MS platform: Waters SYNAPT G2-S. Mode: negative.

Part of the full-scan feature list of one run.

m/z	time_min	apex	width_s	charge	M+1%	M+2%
332.880	13.95	1.4e3	11	-	-	-
468.855	13.95	8.5e2	11	-	-	-
260.916	13.97	1.3e3	17	-	-	-
462.837	13.97	1.2e3	8	-	-	-
526.847	13.97	8.6e2	14	-	-	-
464.836	13.97	7.6e2	7	-	-	-
288.936	13.99	4.4e3	7	-	-	-
232.891	13.99	4.3e3	5	-	-	-
390.872	13.99	2.5e3	7	-	-	-
326.863	13.99	2.4e3	9	-	-	-
520.830	13.99	2.3e3	7	-	-	-
458.860	13.99	2.3e3	11	-	-	-
588.818	13.99	1.9e3	7	-	-	-
606.789	13.99	1.4e3	6	-	-	-
308.906	13.99	1.3e3	8	-	-	-
392.869	13.99	1.2e3	7	-	-	-
328.858	13.99	1.2e3	8	-	-	-
278.914	13.99	1.1e3	4	-	-	-
542.775	13.99	9.7e2	6	-	-	-
102.972	13.99	9.5e2	15	-	-	-
736.748	13.99	8.4e2	4	-	-	-
578.790	13.99	8.4e2	8	-	-	-
564.759	13.99	8.2e2	8	-	-	-
152.916	13.99	8.2e2	12	-	-	-
322.886	14.01	1.2e4	4	1	11	36
340.858	14.01	9.0e3	4	-	-	-
342.854	14.01	6.7e3	4	-	-	-
344.835	14.01	6.1e3	4	-	-	-
192.929	14.01	5.3e3	5	-	-	-
312.862	14.01	4.5e3	6	-	-	-
250.864	14.01	4.5e3	4	-	-	-
319.888	14.01	4.3e3	4	-	-	-
346.831	14.01	4.1e3	4	-	-	-
252.860	14.01	3.9e3	4	-	-	-
268.873	14.01	3.4e3	4	-	-	-
206.874	14.01	3.4e3	4	-	-	-
540.798	14.01	3.2e3	4	-	-	-
276.881	14.01	3.1e3	4	-	-	-
538.801	14.01	3.1e3	4	-	-	-
470.815	14.01	3.0e3	4	-	-	-
208.870	14.01	3.0e3	4	-	-	-
296.868	14.01	3.0e3	4	-	-	-
270.870	14.01	2.9e3	4	-	-	-
189.931	14.01	2.8e3	4	-	-	-
452.844	14.01	2.8e3	5	-	-	-
278.896	14.01	2.6e3	4	-	-	-
158.978	14.01	2.6e3	7	-	-	-
472.812	14.01	2.5e3	4	-	-	-
314.858	14.01	2.5e3	4	-	-	-
222.868	14.01	2.4e3	4	-	-	-
194.925	14.01	2.1e3	5	-	-	-
482.774	14.01	1.9e3	4	-	-	-
146.924	14.01	1.9e3	5	-	-	-
306.909	14.01	1.7e3	6	-	-	-
102.934	14.01	1.7e3	5	-	-	-
348.827	14.01	1.7e3	6	-	-	-
542.790	14.01	1.7e3	4	-	-	-
278.877	14.01	1.6e3	4	-	-	-
234.887	14.01	1.6e3	4	-	-	-
145.942	14.01	1.4e3	4	-	-	-
254.856	14.01	1.4e3	4	-	-	-
614.726	14.01	1.4e3	4	-	-	-
212.846	14.01	1.2e3	3	-	-	-
608.784	14.01	1.2e3	8	-	-	-
492.770	14.01	1.2e3	4	-	-	-
341.838	14.01	1.1e3	6	-	-	-
275.899	14.01	1.0e3	5	-	-	-
326.879	14.01	1.0e3	4	-	-	-
468.814	14.01	1.0e3	4	-	-	-
196.906	14.01	1.0e3	14	-	-	-
454.838	14.01	9.9e2	5	-	-	-
474.790	14.01	9.5e2	3	-	-	-
280.892	14.01	9.4e2	4	-	-	-
280.858	14.01	9.4e2	12	-	-	-
256.837	14.01	9.2e2	4	-	-	-
460.856	14.01	8.6e2	11	-	-	-
522.827	14.01	8.4e2	6	-	-	-
148.919	14.01	7.5e2	9	-	-	-
190.928	14.02	6.6e3	5	-	-	-
342.835	14.02	3.7e3	4	1	27	-
338.858	14.02	3.6e3	4	-	-	-
310.861	14.02	2.3e3	5	-	-	-
336.857	14.02	1.7e3	9	-	-	-
174.864	14.02	1.5e3	7	-	-	-
536.802	14.02	1.4e3	4	-	-	-
280.835	14.02	1.4e3	4	-	-	-
252.840	14.02	1.3e3	4	-	-	-
180.900	14.02	1.2e3	5	-	-	-
476.831	14.02	1.2e3	6	-	-	-
462.800	14.02	1.0e3	6	-	-	-
480.776	14.02	1.0e3	4	-	-	-
264.859	14.02	9.2e2	5	-	-	-
542.742	14.02	8.0e2	5	-	-	-
560.753	14.02	8.0e2	8	-	-	-
160.977	14.02	7.3e2	8	-	-	-
320.886	14.04	7.9e3	6	1	12	-
146.939	14.04	3.9e3	5	-	-	-
276.896	14.04	2.1e3	5	-	-	-
388.872	14.04	1.6e3	8	-	-	-
586.814	14.04	1.3e3	12	-	-	-
